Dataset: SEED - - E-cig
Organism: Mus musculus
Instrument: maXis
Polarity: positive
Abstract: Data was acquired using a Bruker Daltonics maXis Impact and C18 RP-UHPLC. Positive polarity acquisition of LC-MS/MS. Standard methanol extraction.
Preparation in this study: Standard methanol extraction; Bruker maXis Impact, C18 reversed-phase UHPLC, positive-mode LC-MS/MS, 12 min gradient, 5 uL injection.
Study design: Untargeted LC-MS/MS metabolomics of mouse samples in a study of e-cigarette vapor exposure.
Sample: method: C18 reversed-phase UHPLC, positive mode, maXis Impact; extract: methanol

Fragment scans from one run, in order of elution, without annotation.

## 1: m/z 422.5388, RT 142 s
56.968 8
112.989 9
131.001 100
149.010 58
150.016 8
167.022 13
289.942 9
289.980 7
331.947 8
349.968 7
371.969 7
393.968 11
415.972 6

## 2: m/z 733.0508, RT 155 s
115.036 21
131.001 43
149.009 22
377.016 40
622.027 100
623.031 9
644.012 81
645.014 9

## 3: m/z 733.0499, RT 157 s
115.035 13
131.000 36
149.011 14
223.042 4
377.019 38
386.016 4
602.019 10
622.030 100
623.040 7
644.009 94
645.002 6

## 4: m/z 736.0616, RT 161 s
115.036 12
131.000 22
149.011 18
377.016 30
378.018 4
602.021 11
622.028 59
623.027 8
644.011 100
645.012 14

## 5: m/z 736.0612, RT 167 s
115.037 4
131.000 35
149.010 21
167.023 7
377.014 28
602.024 12
622.028 77
623.023 9
644.013 100
645.019 14
646.016 7
697.997 5

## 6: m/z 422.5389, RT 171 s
82.980 6
86.972 7
98.974 12
100.988 10
112.991 27
131.000 100
134.996 7
149.011 76
167.015 6
308.996 6
311.948 6
333.955 6
377.022 6
393.970 19
413.975 8
415.974 10

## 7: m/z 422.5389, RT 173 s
98.975 14
100.989 7
112.991 8
125.992 5
131.000 100
149.011 39
167.021 7
244.915 5
290.935 5
291.933 8
393.972 18
413.970 7
415.975 8

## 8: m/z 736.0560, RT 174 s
115.037 7
131.001 19
149.012 11
377.015 24
602.020 6
622.026 56
623.033 7
644.011 100
645.011 14

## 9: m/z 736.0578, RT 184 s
115.034 7
131.001 24
149.012 12
377.013 26
397.032 5
602.023 5
622.026 55
623.031 9
644.014 100
645.015 15

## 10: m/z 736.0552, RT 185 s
115.035 10
131.000 31
149.011 19
377.016 32
602.017 7
622.028 69
623.043 8
644.011 100
645.010 18
646.021 5

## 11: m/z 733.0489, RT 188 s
112.992 5
115.036 10
131.001 39
149.011 26
377.016 24
386.024 4
602.015 6
622.028 94
623.029 19
644.009 100
645.016 10

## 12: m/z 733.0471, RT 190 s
115.036 11
131.000 33
149.011 25
377.016 42
602.023 9
622.029 98
623.029 13
644.011 100
645.018 13

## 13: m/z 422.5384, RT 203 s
58.962 5
98.975 9
112.990 13
131.000 100
149.011 51
167.024 8
245.937 5
289.944 6
290.926 5
329.954 7
351.965 5
393.971 15
395.968 6
413.981 6
415.975 6

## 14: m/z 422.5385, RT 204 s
82.982 5
98.973 8
100.990 9
112.991 17
116.987 6
131.002 100
134.994 8
149.010 59
167.021 19
168.002 6
269.936 9
287.947 6
288.988 10
289.943 5
311.947 7
349.967 5
351.972 8
373.963 6
393.969 15
413.979 8
415.976 5

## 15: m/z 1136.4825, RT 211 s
314.134 6
810.388 5
1096.003 92
1096.502 100
1097.005 57
1097.505 25
1098.000 10

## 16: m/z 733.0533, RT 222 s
115.037 12
131.000 31
149.012 16
151.007 6
167.020 7
377.017 39
397.030 9
602.016 10
622.027 100
623.026 16
640.988 6
644.012 95
645.016 11

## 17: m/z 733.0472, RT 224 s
131.001 23
149.011 22
377.015 37
602.018 14
622.029 70
623.035 10
644.010 100
645.016 10

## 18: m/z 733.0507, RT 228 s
115.037 9
131.000 32
149.009 22
167.022 9
377.015 52
602.025 12
622.030 94
623.035 11
644.011 100
645.013 13

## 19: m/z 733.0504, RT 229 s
115.035 15
131.001 29
149.011 33
223.049 6
377.018 39
602.027 20
622.028 100
623.029 21
644.010 80

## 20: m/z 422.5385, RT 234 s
58.962 9
98.974 20
112.990 14
116.984 7
130.999 100
149.011 55
167.023 14
223.050 8
288.935 8
289.940 5
318.987 6
331.951 9
351.958 7
377.014 7
393.972 20
413.968 6
415.965 8

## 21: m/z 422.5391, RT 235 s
98.974 8
100.992 7
112.989 17
131.001 100
149.011 66
167.022 11
269.933 5
287.946 5
331.954 10
332.938 5
351.959 6
393.967 16
413.975 7
415.974 7

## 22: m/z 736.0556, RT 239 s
131.001 19
149.011 18
167.023 5
377.018 19
602.024 6
622.029 89
623.025 11
641.504 5
644.013 100
645.018 14

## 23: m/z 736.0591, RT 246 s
115.036 17
131.001 33
149.012 20
349.001 6
377.015 27
602.023 12
622.028 74
623.031 12
644.009 100
645.013 23

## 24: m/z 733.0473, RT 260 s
115.034 17
131.000 38
149.011 20
167.022 8
377.016 32
378.006 5
397.025 11
602.018 12
622.028 90
623.025 12
641.006 6
644.012 100
645.015 8

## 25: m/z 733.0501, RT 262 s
115.035 10
131.000 31
149.010 19
377.015 19
602.016 8
622.027 84
623.034 13
644.009 100
645.013 19

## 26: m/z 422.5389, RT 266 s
82.981 4
98.974 15
100.991 7
112.989 13
116.984 6
131.000 100
149.011 47
153.006 4
167.022 16
287.949 4
289.944 5
331.953 7
373.969 6
377.013 6
393.968 6
413.976 7
415.982 7

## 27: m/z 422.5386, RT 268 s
58.961 10
98.975 17
112.989 16
131.000 100
149.011 52
150.014 8
151.008 8
167.022 15
208.996 6
287.949 8
331.956 6
373.964 7
377.016 6
393.970 15
413.979 7
415.973 15

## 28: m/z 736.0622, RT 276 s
115.032 10
131.000 16
149.009 8
377.017 11
622.029 42
623.037 7
644.011 100
645.014 15

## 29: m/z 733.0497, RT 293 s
115.034 12
131.001 30
149.013 21
151.007 11
167.021 8
377.017 43
602.013 10
622.025 61
623.039 14
644.010 100
645.000 9

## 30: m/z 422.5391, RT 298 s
98.974 13
112.989 6
131.001 100
149.011 52
167.023 11
269.938 5
274.933 5
289.937 7
331.953 8
352.942 5
373.961 6
393.969 14

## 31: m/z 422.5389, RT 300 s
82.980 17
98.974 13
112.988 14
131.000 100
134.996 10
149.011 50
167.017 8
308.994 8
353.953 9
373.955 6
393.966 12
413.975 12

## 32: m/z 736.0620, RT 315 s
115.033 10
131.001 40
149.010 13
151.008 8
169.017 9
377.015 31
602.018 8
622.026 56
623.033 15
644.012 100
645.016 23

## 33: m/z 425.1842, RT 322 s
82.980 10
98.974 19
100.992 11
112.989 15
130.999 100
134.994 13
149.011 78
167.021 19
291.939 10
312.948 8
321.138 11
413.975 15

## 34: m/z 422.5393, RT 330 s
98.974 11
112.988 16
131.001 100
132.003 8
149.011 70
167.021 14
247.929 6
287.950 7
331.960 8
393.969 17
413.975 12
415.972 14

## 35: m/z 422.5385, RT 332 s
56.966 5
98.975 6
112.992 17
116.983 5
131.000 100
132.003 6
149.012 48
167.020 17
331.949 8
393.974 15
415.983 6

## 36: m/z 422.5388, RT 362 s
98.974 15
100.995 10
112.990 28
116.986 8
131.000 100
149.010 83
167.020 24
291.930 9
292.926 10
312.949 11
331.955 8
393.966 8

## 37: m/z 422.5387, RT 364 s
98.975 17
112.992 9
131.000 100
149.012 49
167.020 12
353.963 8
393.975 9
413.982 11

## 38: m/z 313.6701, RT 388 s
104.106 43
112.990 34
118.920 15
124.998 9
130.026 13
130.999 47
136.931 15
139.028 9
149.011 28
154.941 8
158.038 10
162.947 27
163.014 15
167.047 9
172.957 8
184.072 100
192.958 15
198.965 16
210.969 14
228.977 15
254.995 9
296.059 10

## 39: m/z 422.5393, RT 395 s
98.975 12
100.991 11
112.989 28
131.000 100
149.011 44
167.019 10
204.973 11
331.950 10
393.975 25
413.980 13

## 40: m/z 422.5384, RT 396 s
98.972 13
112.990 15
131.000 100
149.009 56
167.021 13
274.936 10
331.953 11
393.970 11
415.974 12

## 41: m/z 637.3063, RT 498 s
147.117 11
239.049 6
283.262 4
337.022 31
393.086 29
394.089 10
469.119 9
525.180 41
526.179 14
581.244 100
582.250 22
637.307 26

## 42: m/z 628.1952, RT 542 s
73.047 8
149.048 8
207.030 7
223.063 53
224.065 10
225.044 15
266.995 10
281.051 22
285.009 25
286.008 9
299.062 39
300.061 13
301.059 7
355.070 100
356.071 36
357.069 21
359.027 17
360.029 7
371.101 20
372.103 7
429.087 7
625.042 6

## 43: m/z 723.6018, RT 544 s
184.074 5
723.602 100

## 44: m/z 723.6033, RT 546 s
184.073 61
185.079 5
720.572 5
723.601 100

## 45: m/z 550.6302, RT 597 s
494.003 3
548.046 3
550.630 100

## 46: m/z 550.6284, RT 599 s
184.887 3
298.348 4
550.628 100

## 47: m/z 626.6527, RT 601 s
190.900 10
478.993 5
539.994 4
541.010 11
542.010 6
559.020 6
622.037 6
623.030 100
624.035 56
625.032 7

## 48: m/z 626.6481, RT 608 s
190.900 14
475.992 4
477.988 5
478.992 8
541.006 14
542.011 10
623.030 100
624.035 67
625.037 7

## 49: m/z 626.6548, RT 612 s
190.901 14
331.951 5
415.983 4
476.999 5
540.007 6
541.010 17
542.005 4
623.031 100
624.033 65
625.036 8

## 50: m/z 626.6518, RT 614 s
190.899 12
477.991 5
478.986 5
540.008 5
541.009 16
542.018 10
559.018 10
622.033 7
623.030 100
624.034 87
625.036 15

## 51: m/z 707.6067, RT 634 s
184.073 13
190.901 6
705.595 2
707.608 100

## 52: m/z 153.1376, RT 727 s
96.078 6
111.090 5
125.105 10
126.111 4
136.097 5
153.137 100

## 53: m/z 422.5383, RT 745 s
112.989 13
131.000 100
149.010 41
393.967 14

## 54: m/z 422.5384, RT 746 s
131.000 100
149.012 48
218.869 15
297.495 12
298.483 17
299.479 12
318.492 14
376.515 33
